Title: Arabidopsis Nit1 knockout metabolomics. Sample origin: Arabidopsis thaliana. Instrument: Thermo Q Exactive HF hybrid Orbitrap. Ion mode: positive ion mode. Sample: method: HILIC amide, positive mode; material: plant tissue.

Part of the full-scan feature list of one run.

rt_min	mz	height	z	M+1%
6.71	276.1380	6.3e6	1	12
6.71	386.1814	1.6e6	1	19
6.71	160.0759	1.1e6	1	14
6.71	87.0918	1.1e6	-	-
6.71	114.0915	8.4e5	-	-
6.72	74.0965	3.3e6	1	4
6.72	95.0605	3.2e6	1	6
6.72	343.0430	2.3e6	1	15
6.72	144.0788	1.7e6	-	-
6.72	112.1122	1.4e6	-	-
6.73	112.8958	1.8e6	-	-
6.73	385.1069	1.5e6	1	20
6.73	113.1075	1.0e6	-	-
6.73	223.0539	9.6e5	-	-
6.73	92.0370	8.3e5	-	-
6.73	129.1388	3.4e6	1	6
6.73	181.0376	3.3e6	-	-
6.73	72.0809	8.8e5	-	-
6.74	114.0915	6.8e6	1	7
6.74	84.0445	1.6e6	-	-
6.74	603.2041	1.3e6	1	27
6.75	205.0974	5.7e6	1	12
6.75	169.0740	2.4e6	1	7
6.75	188.0709	2.3e6	1	11
6.75	130.0500	2.0e6	-	-
6.75	396.1506	8.0e5	1	13
6.76	506.2060	8.9e5	1	24
6.76	241.9983	5.4e6	1	10
6.76	273.0487	1.1e6	1	9
6.76	409.9214	9.4e5	-	-
6.77	380.2184	1.8e6	1	28
6.77	156.0423	1.1e6	1	5
6.78	74.0965	2.2e6	-	-
6.79	76.0758	1.3e6	-	-
6.79	581.1637	8.7e5	1	29
6.79	560.2345	8.3e5	1	30
6.80	123.9280	8.7e5	-	-
6.81	137.0632	1.9e6	1	7
6.81	299.1163	1.6e6	1	13
6.83	100.0758	4.5e6	-	-
6.83	122.9186	7.7e5	-	-
6.84	163.0901	1.9e6	-	-
6.84	79.9898	9.7e5	-	-
6.86	123.9279	1.7e6	-	-
6.88	182.0580	2.5e6	1	8
6.88	144.1021	1.6e6	-	-
6.89	208.0139	3.5e6	1	6
6.89	556.0150	2.6e6	1	20
6.89	86.0965	1.6e6	-	-
6.89	234.1257	1.4e6	-	-
6.89	518.0592	1.2e6	1	20
6.89	242.0615	1.1e6	-	-
6.89	238.0932	8.5e5	-	-
6.89	400.1462	1.0e6	-	-
6.90	122.9192	1.4e6	-	-
6.91	201.0890	1.1e6	-	-
6.92	307.0793	3.8e6	1	10
6.92	294.8435	3.0e6	1	3
6.92	626.6933	3.0e6	1	10
6.92	794.6161	1.3e6	1	30
6.92	462.7664	1.0e6	-	-
6.93	710.6550	1.9e6	1	19
6.93	546.7285	1.0e6	-	-
6.93	378.8048	8.1e5	-	-
6.93	878.5771	7.8e5	-	-
6.94	126.9209	1.3e6	-	-
6.94	210.8825	1.2e6	-	-
6.94	72.7102	1.0e6	-	-
6.95	229.0663	8.1e5	-	-
6.96	79.9898	1.5e6	-	-
6.96	184.0196	1.2e6	-	-
6.98	88.0758	4.8e6	-	-
6.98	130.0864	1.1e6	-	-
6.98	113.1075	9.4e5	-	-
6.99	100.0758	5.4e6	-	-
7.00	74.0965	3.7e6	1	5
7.00	164.0742	9.2e5	-	-
7.00	147.0476	9.0e5	-	-
7.01	130.0864	3.3e6	1	6
7.01	188.0508	5.2e6	1	7
7.01	133.0683	7.8e5	-	-
7.02	88.0758	6.0e6	-	-
7.02	126.1368	2.6e6	-	-
7.02	282.1781	2.3e6	1	12
7.02	291.2345	1.9e6	1	6
7.02	128.1402	1.2e6	-	-
7.02	273.1215	1.0e6	-	-
7.02	119.0835	8.4e5	-	-
7.03	266.2231	8.8e5	-	-
7.03	474.1612	8.2e5	1	28
7.03	217.1187	8.2e5	-	-
7.04	222.1968	1.9e6	1	21
7.04	87.0918	8.9e5	-	-
7.04	74.0602	9.6e5	-	-
7.04	232.1482	8.1e5	-	-
7.05	188.1106	1.1e6	1	12
7.06	84.0446	1.2e6	-	-
7.07	208.0140	3.0e6	1	8
7.07	441.1796	1.1e6	1	18
7.08	118.0655	1.5e6	-	-
7.11	146.0636	6.0e6	-	-
7.11	290.0640	9.4e5	1	13
7.11	129.1387	8.7e5	-	-
7.11	88.0758	6.4e6	-	-
7.11	354.1189	4.8e6	1	16
7.11	332.1344	2.4e6	1	14
7.11	392.0748	1.4e6	1	18
7.11	194.1178	9.9e5	1	16
7.11	207.0655	9.2e5	1	10
7.12	321.0951	3.5e6	1	13
7.13	440.1768	1.3e6	-	-
7.13	461.1062	9.4e5	1	21
7.15	131.1293	4.0e6	1	6
7.15	307.0794	8.5e5	1	13
7.16	129.1215	5.9e6	1	6
7.16	208.1811	4.4e6	1	14
7.17	74.0965	3.8e6	-	-
7.17	342.1413	2.3e6	1	14
7.17	326.1448	1.2e6	1	11
7.17	380.0972	1.2e6	1	14
7.17	74.0602	1.1e6	-	-
7.18	396.1770	8.8e5	1	19
7.19	88.0758	6.7e6	-	-
7.19	252.2073	3.9e6	1	16
7.19	84.0446	1.2e6	-	-
7.19	374.1450	8.5e5	1	15
7.19	74.0965	3.5e6	-	-
7.19	325.1398	2.3e6	-	-
7.19	323.0566	1.9e6	1	10
7.19	793.3300	1.4e6	1	42
7.22	88.0758	6.6e6	-	-
7.22	100.0758	6.0e6	-	-
7.22	576.2295	1.6e6	1	29
7.22	386.1307	3.3e6	1	16
7.22	224.0776	2.8e6	1	8
7.22	335.0743	2.0e6	1	10
7.22	541.9997	1.3e6	1	19
7.22	303.1933	1.1e6	1	15
7.22	504.0436	8.9e5	1	14
7.22	483.1143	8.4e5	-	-
7.23	256.2023	1.9e6	1	14
7.25	88.0758	6.4e6	-	-
7.25	74.0966	3.7e6	-	-
7.25	146.0813	1.5e6	1	7
7.26	282.1201	5.9e6	1	12
7.26	217.1186	1.9e6	1	11
7.26	215.0505	1.7e6	-	-
7.27	176.0110	1.7e6	-	-
7.28	522.2010	3.1e6	1	20
7.28	174.0352	6.8e6	1	6
7.30	158.0612	4.1e6	1	6
7.30	118.0686	3.4e6	1	6
7.30	271.1512	2.4e6	-	-
7.30	133.0320	1.7e6	-	-
7.31	70.0653	5.5e6	1	6
7.31	255.0978	5.4e6	1	13
7.31	305.1210	3.6e6	1	10
7.31	74.0965	3.1e6	-	-
7.31	439.2191	2.0e6	1	28
7.31	123.0554	1.8e6	-	-
7.32	250.1474	6.2e6	1	8
7.32	260.0534	5.8e6	1	10
7.32	288.1037	3.2e6	1	12
7.32	422.1662	3.1e6	1	16
7.32	219.0368	8.9e5	-	-
7.33	443.0954	1.8e6	1	20
7.34	100.0758	5.7e6	-	-
7.34	158.0272	4.1e6	1	7
7.34	432.1870	1.1e6	1	17
7.34	225.0760	1.1e6	-	-
7.35	263.0531	5.4e6	1	10
7.35	409.1110	4.6e6	1	21
7.35	85.0285	1.6e6	-	-
7.35	309.0409	1.4e6	-	-
7.36	244.2136	3.0e6	1	10
7.36	247.0792	1.2e6	-	-
7.38	181.0585	3.1e6	-	-
7.38	197.0325	3.0e6	1	8
7.38	227.0432	1.1e6	-	-
7.39	141.0660	5.6e6	1	6
7.39	246.1340	8.7e5	-	-
7.39	111.0554	7.7e5	-	-
7.40	375.0926	6.6e6	1	18
7.40	397.0746	6.1e6	1	17
7.40	88.0758	5.9e6	-	-
7.40	380.0775	2.4e6	1	20
7.40	234.0201	1.8e6	-	-
7.40	379.0827	1.3e6	-	-
7.40	284.0899	1.3e6	-	-
7.40	248.0325	1.1e6	-	-
7.40	332.1345	1.1e6	-	-
7.40	364.1037	9.0e5	-	-
7.40	435.0305	8.9e5	-	-
7.40	160.0970	8.2e5	-	-
7.40	268.1160	7.8e5	-	-
7.41	212.1761	5.6e6	1	14
7.41	100.0758	5.5e6	-	-
7.41	127.0391	2.4e6	-	-
7.42	253.0588	3.5e6	-	-
7.42	85.0285	2.7e6	1	7
